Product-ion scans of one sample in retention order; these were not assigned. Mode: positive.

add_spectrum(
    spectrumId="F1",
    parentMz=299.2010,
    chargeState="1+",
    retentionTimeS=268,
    data={81.0704: 52, 93.0704: 76, 95.0860: 49, 105.0703: 64, 107.0859: 72, 119.0858: 100, 121.1014: 47, 131.0857: 87, 133.1014: 62, 145.1013: 75, 157.1013: 51, 159.1169: 69, 171.1169: 49, 173.1327: 77, 197.1326: 47, 257.1902: 46, 281.1902: 52, 299.2006: 62}
)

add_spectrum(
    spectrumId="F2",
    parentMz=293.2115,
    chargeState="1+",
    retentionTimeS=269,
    data={55.0548: 37, 67.0547: 44, 79.0546: 33, 81.0702: 51, 93.0702: 51, 95.0494: 82, 95.0858: 66, 107.0492: 33, 107.0857: 46, 109.1013: 37, 119.0856: 39, 133.1010: 35, 137.0960: 48, 149.0958: 50, 151.1114: 100, 163.1114: 43, 275.1998: 35, 293.2100: 32}
)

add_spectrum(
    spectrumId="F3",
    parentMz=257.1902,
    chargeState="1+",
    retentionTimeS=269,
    data={95.0858: 21, 105.0700: 52, 109.1013: 20, 119.0855: 48, 121.1011: 27, 131.0853: 30, 133.1010: 30, 137.0959: 19, 145.1009: 67, 157.1009: 30, 159.1165: 60, 173.1322: 100, 183.1166: 25, 197.1321: 18, 199.1478: 27, 201.1270: 27, 239.1787: 17, 257.1894: 66}
)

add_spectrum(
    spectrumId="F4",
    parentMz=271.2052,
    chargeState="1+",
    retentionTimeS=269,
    data={81.0703: 31, 93.0702: 39, 95.0858: 44, 105.0700: 43, 107.0856: 50, 109.1013: 31, 119.0855: 79, 121.1011: 38, 133.1010: 100, 145.1009: 46, 159.1165: 45, 173.1320: 52, 187.1478: 68, 197.1321: 48, 213.1633: 42, 215.1427: 39, 253.1947: 36, 271.2049: 90}
)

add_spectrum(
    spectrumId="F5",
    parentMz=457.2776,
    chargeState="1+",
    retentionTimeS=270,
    data={81.0703: 3, 95.0861: 8, 105.0702: 2, 107.0859: 6, 109.1015: 5, 119.0858: 4, 121.1013: 6, 133.1013: 5, 135.0807: 2, 135.1168: 4, 145.1014: 2, 149.1328: 2, 159.1171: 5, 173.1326: 4, 175.1483: 2, 187.1482: 5, 439.3210: 5, 457.2775: 100}
)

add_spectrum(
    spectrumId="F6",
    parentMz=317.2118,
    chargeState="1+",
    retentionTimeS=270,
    data={95.0862: 12, 107.0860: 14, 135.0808: 11, 147.1170: 16, 157.1015: 10, 171.1172: 47, 175.1122: 16, 183.1172: 11, 187.1125: 10, 197.1331: 18, 199.1123: 100, 199.1484: 20, 211.1488: 20, 227.1438: 11, 253.1956: 39, 271.2064: 16, 281.1910: 14, 299.2013: 39}
)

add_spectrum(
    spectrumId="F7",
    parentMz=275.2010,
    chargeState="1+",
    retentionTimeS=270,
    data={67.0551: 38, 71.0863: 78, 81.0706: 44, 91.0550: 48, 93.0706: 45, 95.0862: 50, 99.0812: 50, 105.0705: 61, 107.0497: 45, 119.0861: 53, 133.1016: 82, 147.1171: 42, 151.1121: 38, 159.1173: 85, 161.0965: 70, 163.1121: 42, 257.1909: 46, 275.2014: 100}
)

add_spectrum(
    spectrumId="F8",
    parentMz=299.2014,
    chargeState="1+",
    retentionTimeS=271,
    data={93.0703: 34, 107.0859: 41, 119.0857: 47, 131.0856: 37, 135.0805: 30, 145.1012: 60, 147.1168: 38, 157.1012: 29, 159.1168: 36, 171.1168: 73, 183.1167: 29, 197.1324: 38, 199.1118: 39, 199.1482: 39, 211.1480: 31, 253.1951: 40, 281.1896: 33, 299.2006: 100}
)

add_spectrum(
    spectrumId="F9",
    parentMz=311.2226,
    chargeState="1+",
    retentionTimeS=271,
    data={55.0549: 28, 57.0706: 24, 67.0549: 35, 71.0862: 51, 81.0705: 41, 83.0861: 62, 91.0545: 25, 93.0704: 37, 95.0498: 23, 95.0860: 38, 99.0808: 35, 107.0859: 34, 109.1014: 35, 133.1013: 38, 159.1171: 25, 163.1116: 23, 209.1172: 100, 237.1125: 24}
)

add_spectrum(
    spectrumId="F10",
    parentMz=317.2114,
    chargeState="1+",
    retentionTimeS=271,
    data={95.0860: 15, 107.0859: 15, 135.0806: 12, 147.1169: 15, 171.1170: 56, 175.1118: 19, 183.1169: 14, 197.1327: 19, 199.1119: 100, 199.1482: 18, 200.1153: 25, 211.1481: 21, 253.1952: 34, 254.1985: 13, 271.2060: 14, 281.1902: 11, 299.2007: 39, 300.2041: 14}
)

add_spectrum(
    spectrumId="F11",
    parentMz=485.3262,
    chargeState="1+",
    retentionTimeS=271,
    data={95.0860: 57, 119.0858: 27, 121.1013: 16, 135.1170: 17, 173.1326: 27, 175.1482: 25, 187.1483: 36, 189.1634: 16, 205.1588: 17, 215.1431: 39, 233.1537: 35, 403.2989: 14, 421.3106: 100, 422.3154: 27, 439.3216: 57, 449.3041: 15, 467.3164: 61, 468.3211: 15}
)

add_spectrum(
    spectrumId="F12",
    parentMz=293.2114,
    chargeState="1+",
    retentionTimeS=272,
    data={55.0550: 21, 67.0548: 29, 69.0705: 18, 71.0861: 62, 79.0547: 22, 81.0704: 26, 83.0860: 22, 91.0544: 19, 93.0703: 33, 95.0495: 34, 95.0859: 29, 99.0807: 32, 107.0492: 24, 133.1011: 22, 151.1116: 100, 161.0961: 21, 163.1115: 37, 177.1273: 41}
)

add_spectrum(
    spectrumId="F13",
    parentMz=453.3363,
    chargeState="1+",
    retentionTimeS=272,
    data={81.0703: 40, 95.0859: 72, 107.0858: 62, 109.1014: 54, 119.0857: 73, 121.1014: 53, 133.1012: 55, 135.1169: 37, 145.1012: 45, 147.1167: 39, 159.1168: 62, 161.1324: 38, 173.1324: 38, 175.1482: 47, 187.1482: 55, 189.1637: 84, 201.1637: 100, 215.1793: 42}
)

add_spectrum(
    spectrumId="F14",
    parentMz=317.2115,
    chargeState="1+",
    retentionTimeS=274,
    data={81.0704: 24, 95.0857: 16, 107.0858: 18, 121.1012: 22, 135.1169: 16, 149.0595: 15, 149.1322: 24, 159.1166: 16, 171.1166: 24, 189.0909: 25, 199.1115: 28, 203.1064: 32, 213.1635: 29, 253.1946: 15, 259.1689: 100, 260.1719: 14, 299.2001: 47, 317.2106: 29}
)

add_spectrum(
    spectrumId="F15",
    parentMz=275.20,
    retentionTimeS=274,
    data={55.0550: 20, 67.0548: 18, 81.0704: 31, 91.0546: 29, 93.0703: 28, 95.0859: 30, 105.0702: 47, 107.0857: 31, 119.0857: 52, 121.0648: 41, 131.0854: 18, 133.1012: 65, 145.1009: 30, 147.1168: 48, 159.1167: 29, 163.1117: 19, 257.1897: 25, 275.2004: 100}
)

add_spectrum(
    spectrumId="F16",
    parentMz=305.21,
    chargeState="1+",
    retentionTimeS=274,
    data={81.0702: 33, 93.0702: 32, 95.0858: 34, 105.0701: 27, 107.0858: 53, 119.0857: 37, 121.1013: 72, 131.0855: 56, 133.1013: 36, 143.0853: 50, 145.1011: 44, 147.1168: 30, 157.1011: 100, 159.1168: 28, 171.1167: 46, 185.1325: 61, 199.1481: 45, 227.1793: 60}
)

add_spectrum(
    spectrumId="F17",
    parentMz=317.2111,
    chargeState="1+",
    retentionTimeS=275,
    data={81.0703: 33, 93.0702: 23, 95.0858: 30, 107.0857: 32, 109.1013: 23, 121.1013: 34, 149.1324: 32, 159.1169: 23, 171.1166: 42, 189.0908: 23, 199.1117: 50, 203.1066: 32, 213.1637: 35, 253.1947: 24, 259.1692: 100, 260.1725: 34, 299.2004: 52, 317.2110: 28}
)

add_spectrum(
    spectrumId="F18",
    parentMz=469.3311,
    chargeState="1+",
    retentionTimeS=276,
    data={95.0861: 30, 107.0859: 29, 109.1015: 25, 119.0858: 29, 121.1014: 26, 133.1013: 52, 135.1169: 34, 149.1327: 25, 173.1326: 41, 175.1483: 36, 187.1482: 40, 189.1638: 47, 215.1431: 33, 217.1590: 30, 405.3165: 49, 433.3118: 22, 451.3225: 100, 452.3258: 27}
)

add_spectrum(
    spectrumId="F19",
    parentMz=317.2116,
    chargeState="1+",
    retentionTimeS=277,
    data={93.0703: 17, 95.0860: 30, 107.0858: 23, 109.1017: 15, 121.1013: 24, 123.0804: 18, 133.1013: 25, 145.1013: 19, 147.1170: 16, 151.0754: 100, 171.1169: 15, 197.1330: 17, 199.1117: 20, 259.1689: 16, 271.2049: 17, 289.2164: 35, 299.2009: 26, 317.2106: 34}
)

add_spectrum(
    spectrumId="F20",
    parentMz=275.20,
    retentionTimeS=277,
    data={67.0549: 30, 69.0705: 27, 81.0704: 37, 91.0547: 45, 93.0702: 35, 95.0859: 39, 105.0702: 81, 107.0859: 37, 109.1016: 24, 119.0857: 72, 121.1014: 26, 131.0857: 30, 133.1013: 92, 145.1012: 39, 147.1169: 70, 159.1169: 36, 173.1322: 24, 275.2007: 100}
)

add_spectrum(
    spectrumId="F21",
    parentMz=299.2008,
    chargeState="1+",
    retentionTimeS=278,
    data={71.0498: 27, 93.0703: 31, 95.0860: 32, 105.0701: 30, 107.0860: 44, 119.0858: 29, 121.1014: 56, 133.1013: 60, 145.1013: 100, 147.1169: 41, 149.0963: 28, 151.0754: 27, 151.1118: 40, 171.1168: 26, 183.1172: 30, 197.1324: 32, 271.2056: 90, 299.2007: 52}
)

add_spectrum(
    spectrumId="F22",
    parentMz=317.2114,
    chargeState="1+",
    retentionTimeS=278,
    data={81.0704: 21, 93.0703: 20, 95.0860: 40, 105.0702: 21, 107.0859: 35, 109.1016: 19, 119.0858: 24, 121.1014: 31, 123.0807: 25, 133.1013: 35, 145.1012: 25, 147.1168: 23, 151.0754: 100, 199.1119: 18, 271.2057: 19, 289.2160: 29, 299.2009: 21, 317.2110: 27}
)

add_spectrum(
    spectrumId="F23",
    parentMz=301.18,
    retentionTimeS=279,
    data={83.0498: 25, 93.0703: 19, 95.0860: 32, 105.0702: 24, 107.0859: 33, 109.1015: 34, 119.0858: 31, 121.1015: 36, 131.0856: 21, 133.1013: 34, 135.1169: 19, 137.0962: 100, 145.1012: 24, 147.1170: 29, 159.1170: 19, 171.1169: 21, 173.1326: 23, 241.1953: 19}
)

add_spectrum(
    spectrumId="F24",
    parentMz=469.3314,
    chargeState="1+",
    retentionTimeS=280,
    data={95.0860: 21, 107.0859: 21, 109.1014: 16, 119.0856: 14, 121.1014: 18, 133.1012: 31, 135.1169: 27, 147.1169: 14, 149.1324: 20, 173.1324: 21, 175.1481: 24, 187.1481: 26, 189.1638: 25, 215.1433: 27, 405.3162: 30, 433.3118: 18, 451.3213: 100, 452.3242: 24}
)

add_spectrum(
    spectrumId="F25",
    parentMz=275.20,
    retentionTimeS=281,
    data={67.0550: 27, 69.0705: 27, 81.0706: 45, 91.0548: 45, 93.0705: 40, 95.0862: 43, 105.0704: 80, 107.0860: 38, 109.1016: 27, 119.0859: 79, 121.1014: 35, 131.0859: 33, 133.1014: 89, 145.1014: 40, 147.1171: 81, 159.1171: 43, 173.1328: 27, 275.2011: 100}
)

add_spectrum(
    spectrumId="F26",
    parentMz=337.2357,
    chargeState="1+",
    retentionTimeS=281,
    data={55.0550: 3, 57.0707: 3, 67.0550: 3, 69.0705: 3, 81.0706: 8, 93.0705: 4, 95.0860: 9, 105.0700: 3, 107.0861: 2, 109.1018: 4, 119.0862: 2, 121.1015: 2, 123.1176: 2, 133.1015: 6, 147.1170: 3, 277.0855: 3, 305.0818: 2, 337.2353: 100}
)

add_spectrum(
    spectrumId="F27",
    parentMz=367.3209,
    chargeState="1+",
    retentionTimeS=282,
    data={55.0550: 17, 57.0342: 27, 57.0706: 47, 67.0549: 45, 69.0705: 31, 71.0861: 19, 81.0704: 88, 83.0861: 38, 93.0703: 32, 95.0859: 100, 97.1016: 20, 107.0859: 31, 109.1015: 48, 119.0856: 16, 121.1013: 37, 123.1170: 20, 133.1012: 17, 135.1169: 26}
)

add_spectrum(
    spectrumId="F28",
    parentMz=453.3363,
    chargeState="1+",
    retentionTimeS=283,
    data={81.0704: 47, 95.0859: 100, 107.0859: 100, 109.1015: 77, 119.0858: 88, 121.1014: 78, 133.1012: 68, 135.1169: 65, 145.1010: 53, 147.1167: 70, 159.1169: 59, 161.1324: 61, 173.1325: 51, 175.1484: 56, 187.1480: 53, 189.1638: 72, 199.1482: 47, 201.1638: 77}
)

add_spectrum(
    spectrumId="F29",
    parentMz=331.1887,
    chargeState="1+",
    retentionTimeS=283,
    data={67.0548: 12, 69.0705: 11, 81.0704: 21, 83.0860: 11, 93.0704: 23, 95.0860: 27, 105.0703: 13, 107.0859: 17, 109.1016: 13, 119.0858: 12, 121.1015: 26, 131.0855: 10, 135.1171: 13, 147.1169: 11, 151.0756: 14, 187.1097: 9, 270.2788: 13, 331.1880: 100}
)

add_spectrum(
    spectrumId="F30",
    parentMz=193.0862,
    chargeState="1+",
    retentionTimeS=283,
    data={79.0548: 14, 91.0547: 9, 103.0546: 11, 105.0703: 100, 106.0735: 6, 107.0495: 6, 118.0416: 9, 119.0496: 12, 133.0287: 8, 133.0650: 90, 133.1012: 6, 134.0691: 6, 135.0807: 13, 137.0598: 27, 150.0677: 29, 161.0598: 25, 165.0912: 63, 193.0861: 36}
)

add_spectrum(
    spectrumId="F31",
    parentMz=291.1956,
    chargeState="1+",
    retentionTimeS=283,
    data={55.0549: 39, 67.0548: 44, 79.0547: 50, 81.0704: 100, 93.0703: 51, 95.0859: 47, 97.1015: 40, 105.0702: 37, 107.0494: 44, 107.0858: 47, 119.0857: 84, 121.1014: 36, 131.0856: 36, 135.0806: 40, 145.1011: 48, 147.0804: 61, 149.0960: 37, 291.1948: 59}
)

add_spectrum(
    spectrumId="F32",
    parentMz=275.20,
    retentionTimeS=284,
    data={55.0549: 23, 67.0548: 29, 81.0703: 43, 91.0546: 45, 93.0702: 33, 95.0858: 40, 105.0701: 78, 107.0857: 33, 109.1013: 23, 119.0856: 87, 121.1012: 26, 131.0854: 29, 133.1011: 100, 145.1010: 36, 147.1167: 73, 159.1167: 32, 161.1322: 24, 275.2004: 84}
)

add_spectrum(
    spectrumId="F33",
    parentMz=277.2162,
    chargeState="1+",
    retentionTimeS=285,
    data={67.0549: 64, 69.0705: 39, 71.0861: 53, 79.0548: 58, 81.0704: 77, 93.0703: 100, 95.0859: 66, 99.0808: 33, 105.0702: 37, 107.0859: 77, 109.1016: 33, 119.0858: 42, 121.1014: 60, 133.1012: 50, 135.1169: 61, 147.1169: 36, 163.1117: 42, 277.2162: 54}
)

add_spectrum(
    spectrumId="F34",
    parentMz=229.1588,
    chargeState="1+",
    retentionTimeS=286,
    data={67.0548: 7, 81.0703: 9, 93.0702: 6, 105.0701: 8, 107.0858: 7, 109.1014: 11, 119.0857: 6, 131.0855: 8, 145.1010: 22, 155.0853: 5, 159.1167: 14, 171.1167: 5, 173.1323: 11, 187.1481: 5, 201.1636: 41, 202.1669: 5, 211.1480: 6, 229.1586: 100}
)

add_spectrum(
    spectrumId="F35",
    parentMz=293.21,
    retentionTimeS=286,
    data={55.0550: 23, 67.0549: 27, 69.0706: 20, 71.0862: 19, 79.0549: 19, 81.0705: 41, 93.0704: 28, 95.0497: 55, 95.0861: 35, 107.0859: 33, 119.0859: 20, 149.0963: 22, 151.1119: 100, 163.1118: 24, 165.1276: 27, 197.0811: 32, 237.1123: 32, 293.2100: 25}
)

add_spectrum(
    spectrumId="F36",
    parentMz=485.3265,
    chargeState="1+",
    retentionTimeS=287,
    data={81.0705: 26, 95.0861: 43, 107.0860: 46, 109.1016: 36, 119.0858: 40, 121.1016: 39, 133.1015: 34, 135.1171: 26, 145.1012: 24, 147.1170: 30, 159.1169: 24, 161.1327: 25, 173.1327: 27, 175.1484: 33, 187.1484: 37, 203.1434: 25, 233.1537: 27, 485.3314: 100}
)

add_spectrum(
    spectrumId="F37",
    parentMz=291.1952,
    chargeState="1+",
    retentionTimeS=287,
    data={55.0549: 45, 67.0548: 48, 71.0861: 55, 79.0547: 44, 81.0703: 70, 93.0702: 60, 95.0858: 58, 107.0493: 100, 107.0858: 51, 109.1013: 38, 111.0806: 50, 119.0855: 48, 149.0959: 39, 163.1115: 61, 179.1064: 46, 245.1897: 42, 273.1848: 48, 291.1948: 82}
)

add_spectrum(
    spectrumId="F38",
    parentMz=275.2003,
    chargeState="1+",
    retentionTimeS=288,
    data={55.0550: 23, 67.0549: 25, 69.0705: 24, 79.0548: 21, 81.0705: 36, 91.0547: 46, 93.0704: 30, 95.0860: 36, 105.0703: 71, 107.0859: 31, 109.1016: 24, 119.0858: 81, 131.0858: 28, 133.1014: 100, 145.1014: 35, 147.1169: 67, 159.1169: 31, 275.2008: 82}
)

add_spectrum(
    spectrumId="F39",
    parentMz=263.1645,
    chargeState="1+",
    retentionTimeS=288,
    data={67.0549: 15, 69.0706: 13, 79.0548: 11, 81.0705: 17, 93.0704: 21, 95.0860: 15, 105.0703: 9, 107.0859: 14, 109.1015: 10, 119.0859: 12, 121.1015: 11, 123.0443: 100, 133.1014: 20, 135.1170: 11, 147.0805: 10, 147.1169: 13, 161.0963: 10, 189.1638: 8}
)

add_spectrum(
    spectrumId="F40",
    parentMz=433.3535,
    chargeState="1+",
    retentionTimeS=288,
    data={57.0706: 38, 67.0550: 63, 69.0706: 53, 71.0863: 43, 81.0705: 94, 83.0861: 38, 93.0705: 55, 95.0860: 100, 105.0339: 37, 107.0861: 52, 109.1016: 75, 119.0859: 34, 121.1016: 67, 133.1013: 29, 135.1171: 62, 147.1169: 28, 159.1169: 27, 161.1325: 26}
)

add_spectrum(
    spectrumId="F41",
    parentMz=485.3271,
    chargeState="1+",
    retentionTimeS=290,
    data={95.0860: 100, 107.0859: 24, 109.1014: 20, 119.0858: 23, 121.1015: 23, 135.1168: 19, 147.1170: 25, 161.1323: 19, 175.1484: 18, 187.1483: 34, 189.1639: 20, 205.1587: 29, 215.1429: 19, 233.1539: 27, 421.3104: 27, 439.3230: 28, 467.3158: 39, 485.3282: 74}
)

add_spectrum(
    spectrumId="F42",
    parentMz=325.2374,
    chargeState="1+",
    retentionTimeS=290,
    data={55.0551: 26, 57.0707: 35, 67.0550: 54, 69.0706: 55, 71.0863: 39, 81.0706: 86, 83.0862: 67, 93.0705: 39, 95.0861: 100, 97.0653: 26, 97.1017: 46, 107.0860: 36, 109.1016: 83, 121.1015: 60, 123.1173: 33, 135.1171: 65, 149.1328: 39, 205.1954: 27}
)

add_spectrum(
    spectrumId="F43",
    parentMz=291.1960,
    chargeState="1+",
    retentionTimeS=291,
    data={57.0708: 100, 67.0551: 24, 79.0549: 13, 81.0706: 17, 85.0655: 91, 93.0706: 15, 95.0498: 27, 107.0862: 15, 109.1017: 26, 119.0860: 15, 137.0964: 26, 145.1018: 13, 147.0811: 14, 163.1123: 17, 179.1071: 17, 207.1382: 19, 245.1903: 16, 291.1956: 19}
)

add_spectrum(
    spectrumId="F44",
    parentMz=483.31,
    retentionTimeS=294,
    data={95.0859: 94, 107.0857: 26, 109.1014: 22, 119.0857: 29, 121.1013: 38, 133.1010: 26, 135.1169: 23, 145.1013: 23, 147.1165: 23, 173.1324: 27, 175.1484: 25, 201.1273: 30, 203.1431: 22, 385.2387: 25, 419.2944: 26, 437.3063: 67, 465.3010: 30, 483.3091: 100}
)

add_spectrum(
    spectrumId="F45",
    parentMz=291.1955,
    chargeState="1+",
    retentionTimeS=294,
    data={55.0550: 54, 57.0707: 100, 67.0550: 65, 79.0548: 57, 81.0705: 89, 85.0654: 81, 93.0704: 75, 95.0496: 75, 95.0861: 59, 107.0495: 75, 107.0861: 53, 119.0858: 70, 133.1015: 51, 145.1012: 55, 147.0805: 49, 163.1119: 54, 245.1902: 69, 291.1957: 93}
)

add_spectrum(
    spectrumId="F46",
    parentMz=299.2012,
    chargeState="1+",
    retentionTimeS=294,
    data={81.0705: 15, 95.0860: 16, 105.0703: 17, 107.0859: 16, 109.1016: 15, 119.0858: 22, 121.1016: 15, 123.0807: 24, 133.1015: 15, 147.0806: 66, 161.0961: 35, 197.1328: 17, 201.1277: 24, 253.1951: 19, 257.1904: 48, 271.2057: 16, 281.1898: 29, 299.2008: 100}
)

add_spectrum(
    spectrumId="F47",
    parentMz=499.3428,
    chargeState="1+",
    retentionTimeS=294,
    data={63.9971: 20, 95.0861: 14, 109.1017: 9, 119.0861: 11, 133.1017: 8, 175.1488: 11, 187.1485: 16, 189.1643: 8, 215.1441: 13, 255.1748: 72, 256.1783: 11, 273.1853: 43, 315.1940: 13, 333.2066: 100, 334.2083: 15, 403.3001: 12, 421.3136: 12, 481.3320: 8}
)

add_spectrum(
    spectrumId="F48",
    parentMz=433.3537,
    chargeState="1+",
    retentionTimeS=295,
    data={57.0706: 35, 64.0913: 24, 64.0950: 23, 67.0550: 43, 69.0707: 43, 71.0862: 41, 81.0705: 85, 83.0861: 30, 85.1017: 24, 93.0703: 40, 95.0861: 100, 97.1016: 23, 105.0705: 24, 107.0860: 41, 109.1018: 39, 121.1014: 61, 135.1170: 47, 361.3110: 29}
)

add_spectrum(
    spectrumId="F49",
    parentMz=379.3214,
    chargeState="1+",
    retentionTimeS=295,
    data={55.0550: 21, 57.0706: 42, 67.0549: 59, 69.0705: 50, 71.0862: 41, 79.0548: 26, 81.0704: 94, 83.0861: 30, 85.1017: 27, 93.0704: 50, 95.0860: 100, 97.1016: 20, 107.0859: 41, 109.1015: 35, 119.0858: 21, 121.1014: 62, 135.1169: 35, 361.3102: 26}
)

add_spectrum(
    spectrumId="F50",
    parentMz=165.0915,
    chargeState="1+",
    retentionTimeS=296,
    data={91.0548: 9, 93.0705: 3, 95.0861: 9, 105.0704: 75, 106.0737: 5, 109.1017: 8, 115.9646: 2, 117.0703: 2, 119.0859: 100, 120.0889: 8, 123.0808: 25, 137.0964: 2, 147.0807: 9, 165.0914: 15}
)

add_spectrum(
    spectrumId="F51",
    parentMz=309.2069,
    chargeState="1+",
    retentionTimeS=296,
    data={69.0707: 16, 71.0863: 100, 79.0550: 16, 81.0706: 25, 83.0863: 19, 91.0547: 16, 93.0706: 24, 95.0497: 27, 95.0862: 26, 99.0809: 80, 107.0496: 16, 107.0860: 24, 123.0806: 16, 151.1120: 48, 175.1118: 24, 179.1069: 47, 193.1229: 49, 245.1901: 29}
)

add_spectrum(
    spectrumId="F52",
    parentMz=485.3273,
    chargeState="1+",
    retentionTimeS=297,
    data={63.8825: 5, 95.0861: 6, 119.0860: 4, 121.1014: 3, 123.1171: 4, 173.1326: 7, 175.1485: 7, 187.1484: 4, 189.1639: 4, 221.1541: 4, 249.1488: 3, 403.3004: 4, 421.3120: 5, 439.3227: 5, 449.3060: 5, 467.3165: 40, 468.3196: 10, 485.3272: 100}
)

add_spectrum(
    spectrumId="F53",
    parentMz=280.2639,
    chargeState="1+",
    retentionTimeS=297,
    data={55.0550: 24, 56.0503: 19, 67.0550: 85, 69.0706: 46, 79.0549: 30, 81.0705: 100, 82.0658: 17, 83.0861: 30, 91.0547: 15, 93.0704: 32, 95.0861: 87, 97.1017: 16, 107.0860: 23, 109.1016: 35, 121.1016: 17, 250.2533: 23, 262.2529: 17, 280.2639: 94}
)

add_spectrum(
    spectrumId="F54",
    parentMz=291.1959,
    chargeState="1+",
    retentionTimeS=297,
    data={71.0863: 100, 79.0549: 11, 81.0705: 12, 93.0704: 13, 95.0498: 20, 95.0861: 23, 99.0810: 72, 107.0498: 19, 107.0861: 13, 131.0859: 11, 135.0809: 14, 149.0964: 11, 151.1120: 24, 175.1123: 18, 177.0915: 15, 193.1227: 28, 245.1902: 17, 291.1966: 16}
)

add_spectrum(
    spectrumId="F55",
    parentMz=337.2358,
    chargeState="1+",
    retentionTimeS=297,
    data={69.0706: 4, 81.0706: 9, 95.0859: 6, 102.1280: 4, 107.0852: 5, 109.1021: 4, 147.1184: 5, 178.0867: 4, 337.2354: 100}
)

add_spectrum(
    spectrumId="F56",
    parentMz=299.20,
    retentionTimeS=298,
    data={55.0551: 19, 67.0550: 42, 69.0706: 32, 79.0549: 19, 81.0706: 55, 83.0861: 24, 93.0704: 24, 95.0861: 38, 97.1019: 17, 107.0860: 20, 109.1018: 21, 133.1014: 14, 147.0807: 100, 161.0966: 18, 199.1117: 15, 201.1279: 52, 280.2643: 47, 299.2011: 31}
)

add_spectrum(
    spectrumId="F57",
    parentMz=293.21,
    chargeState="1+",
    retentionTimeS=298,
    data={55.0551: 10, 67.0550: 11, 71.0863: 15, 79.0550: 8, 81.0705: 15, 83.0863: 9, 93.0704: 11, 95.0497: 26, 95.0861: 17, 107.0860: 14, 109.1017: 9, 119.0860: 8, 133.1015: 9, 149.0963: 15, 151.1120: 100, 177.1280: 9, 275.2010: 11, 293.2120: 11}
)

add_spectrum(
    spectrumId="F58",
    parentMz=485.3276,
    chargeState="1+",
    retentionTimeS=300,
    data={63.9470: 14, 95.0862: 15, 107.0863: 11, 109.1018: 10, 119.0860: 15, 121.1019: 10, 133.1015: 9, 135.1173: 9, 173.1328: 13, 175.1486: 13, 187.1487: 22, 201.1280: 24, 205.1595: 9, 215.1438: 11, 233.1547: 9, 439.3239: 24, 467.3181: 24, 485.3284: 100}
)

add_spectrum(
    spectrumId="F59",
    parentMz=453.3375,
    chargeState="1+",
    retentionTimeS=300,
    data={81.0707: 33, 95.0862: 82, 107.0862: 78, 109.1018: 44, 119.0860: 81, 121.1017: 70, 133.1016: 97, 135.1173: 42, 145.1016: 53, 147.1172: 47, 159.1174: 55, 161.1329: 44, 173.1331: 44, 175.1487: 82, 187.1487: 96, 189.1644: 50, 201.1644: 100, 215.1802: 45}
)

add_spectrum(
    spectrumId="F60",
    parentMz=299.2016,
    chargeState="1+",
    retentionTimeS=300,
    data={81.0706: 50, 93.0706: 73, 95.0862: 60, 105.0705: 62, 107.0861: 72, 119.0861: 100, 121.1017: 52, 131.0860: 99, 133.1016: 64, 145.1016: 79, 147.0808: 52, 157.1016: 65, 159.1173: 69, 171.1173: 62, 173.1330: 78, 199.1487: 58, 281.1908: 52, 299.2013: 53}
)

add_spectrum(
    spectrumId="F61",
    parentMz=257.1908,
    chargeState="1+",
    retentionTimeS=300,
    data={95.0861: 23, 105.0704: 26, 107.0861: 20, 109.1017: 25, 119.0860: 45, 121.1017: 28, 131.0859: 22, 133.1015: 28, 137.0964: 24, 145.1015: 67, 157.1015: 30, 159.1171: 54, 173.1328: 100, 183.1171: 22, 199.1484: 27, 201.1278: 33, 239.1799: 19, 257.1906: 63}
)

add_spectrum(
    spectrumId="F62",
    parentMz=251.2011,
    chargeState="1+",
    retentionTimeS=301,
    data={67.0550: 92, 69.0706: 12, 79.0549: 16, 81.0705: 100, 93.0704: 29, 95.0861: 69, 107.0860: 26, 109.1016: 32, 121.1016: 39, 123.1171: 21, 131.0859: 11, 133.1015: 9, 135.1171: 32, 137.1328: 13, 145.1014: 9, 149.0964: 13, 149.1328: 13, 163.1120: 13}
)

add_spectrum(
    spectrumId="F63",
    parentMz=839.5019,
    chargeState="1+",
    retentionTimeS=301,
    data={309.1901: 2, 472.2903: 3, 518.2963: 42, 519.2994: 8, 573.3383: 11, 574.3438: 2, 601.3328: 14, 602.3375: 2, 627.3856: 6, 632.3760: 20, 633.3798: 5, 645.3959: 12, 646.3976: 3, 712.4399: 10, 713.4432: 2, 811.5059: 25, 812.5098: 8, 839.5015: 100}
)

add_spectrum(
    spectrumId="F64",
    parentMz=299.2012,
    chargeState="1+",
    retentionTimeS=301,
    data={93.0700: 65, 105.0698: 54, 107.0856: 57, 119.0854: 97, 131.0852: 91, 133.1009: 65, 145.1009: 68, 157.1009: 43, 159.1163: 52, 161.0957: 40, 173.1320: 81, 187.1475: 57, 197.1319: 58, 215.1425: 48, 239.1787: 46, 257.1891: 79, 281.1893: 81, 299.1999: 100}
)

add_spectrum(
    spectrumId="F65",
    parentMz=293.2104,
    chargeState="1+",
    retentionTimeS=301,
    data={55.0548: 19, 67.0547: 19, 71.0859: 15, 79.0545: 16, 81.0701: 27, 93.0701: 21, 95.0493: 100, 95.0856: 30, 107.0853: 18, 119.0854: 17, 133.1009: 16, 137.0956: 24, 145.1006: 18, 149.0957: 26, 151.1113: 52, 163.1112: 37, 223.1321: 16, 293.2102: 56}
)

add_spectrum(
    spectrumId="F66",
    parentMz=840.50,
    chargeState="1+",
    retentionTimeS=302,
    data={472.2902: 5, 518.2944: 67, 519.2968: 27, 573.3336: 14, 574.3391: 5, 601.3297: 15, 602.3350: 9, 627.3811: 9, 632.3720: 27, 633.3748: 14, 645.3923: 14, 646.3978: 10, 712.4370: 12, 713.4401: 8, 811.5034: 29, 812.5056: 28, 813.5080: 5, 840.5009: 100}
)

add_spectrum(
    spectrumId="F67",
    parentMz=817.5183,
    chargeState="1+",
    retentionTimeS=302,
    data={84.0810: 3, 100.1123: 100, 101.1156: 4, 128.1069: 5, 129.0660: 3, 156.1019: 3, 225.1231: 2, 256.1653: 11, 308.1964: 11, 336.1910: 6, 383.2648: 2, 407.2654: 11, 435.2564: 3}
)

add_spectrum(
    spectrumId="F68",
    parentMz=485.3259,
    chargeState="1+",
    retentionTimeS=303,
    data={95.0860: 34, 105.0703: 26, 107.0860: 29, 109.1018: 25, 119.0859: 33, 121.1017: 31, 123.1169: 27, 133.1015: 26, 161.1325: 24, 175.1485: 65, 189.1640: 24, 201.1273: 35, 203.1435: 22, 217.1587: 33, 221.1542: 43, 439.3220: 83, 467.3191: 22, 485.3282: 100}
)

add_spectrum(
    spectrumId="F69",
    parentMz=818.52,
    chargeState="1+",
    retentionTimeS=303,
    data={84.0812: 2, 100.1126: 100, 101.1158: 8, 128.1073: 5, 129.0662: 2, 156.1021: 3, 256.1658: 11, 257.1690: 2, 308.1972: 10, 309.2001: 3, 336.1913: 5, 407.2661: 10, 408.2695: 3, 435.2576: 3}
)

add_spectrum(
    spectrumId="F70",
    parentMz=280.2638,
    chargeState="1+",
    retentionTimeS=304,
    data={55.0551: 28, 56.0504: 21, 57.0708: 21, 67.0550: 60, 69.0707: 54, 79.0550: 29, 81.0706: 68, 83.0863: 35, 93.0705: 26, 95.0862: 70, 97.1018: 23, 107.0862: 19, 109.1018: 27, 119.0860: 17, 121.1018: 20, 250.2535: 26, 262.2534: 19, 280.2642: 100}
)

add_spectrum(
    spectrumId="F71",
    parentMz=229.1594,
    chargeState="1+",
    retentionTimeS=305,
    data={67.0551: 7, 81.0707: 13, 93.0706: 7, 95.0862: 9, 105.0706: 35, 109.1018: 20, 119.0862: 12, 131.0862: 16, 137.0966: 32, 145.1018: 38, 155.0861: 22, 159.1175: 17, 171.1172: 8, 173.1332: 10, 187.1491: 8, 201.1646: 23, 211.1490: 18, 229.1596: 100}
)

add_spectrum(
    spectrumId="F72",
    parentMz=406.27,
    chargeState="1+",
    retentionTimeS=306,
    data={79.0551: 35, 81.0707: 100, 93.0707: 76, 95.0863: 42, 105.0707: 36, 107.0863: 39, 109.1019: 25, 119.0862: 38, 121.1019: 73, 131.0862: 43, 133.1018: 28, 145.1018: 39, 147.1175: 22, 159.1173: 21, 173.1333: 25, 187.1488: 30, 197.1336: 19, 211.1492: 19}
)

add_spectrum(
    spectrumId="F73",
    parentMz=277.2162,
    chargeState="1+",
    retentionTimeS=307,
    data={55.0550: 33, 67.0548: 55, 69.0705: 32, 79.0547: 49, 81.0704: 73, 83.0860: 30, 93.0702: 100, 95.0495: 31, 95.0859: 59, 105.0702: 32, 107.0858: 64, 109.1014: 32, 111.0806: 54, 119.0856: 30, 121.1012: 53, 133.1011: 37, 135.1168: 45, 277.2161: 33}
)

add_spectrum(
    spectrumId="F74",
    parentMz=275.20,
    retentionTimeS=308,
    data={69.0705: 18, 81.0703: 30, 93.0703: 40, 95.0859: 36, 105.0701: 34, 107.0858: 41, 109.1014: 26, 119.0857: 33, 121.1013: 88, 131.0855: 24, 133.1012: 42, 135.1168: 100, 145.1012: 21, 147.1167: 39, 159.1167: 21, 173.1323: 22, 257.2261: 35, 275.2006: 49}
)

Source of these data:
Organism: Euphorbiaceae
MS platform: Q-Exactive Plus
Preparation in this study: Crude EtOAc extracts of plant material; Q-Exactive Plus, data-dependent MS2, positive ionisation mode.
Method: Q-Exactive Plus, ddMS2, positive mode
Material: plant crude extract
Extract: ethyl acetate
Setting: New Caledonia
Project: New Caledonian Euphorbiaceae part1
MassIVE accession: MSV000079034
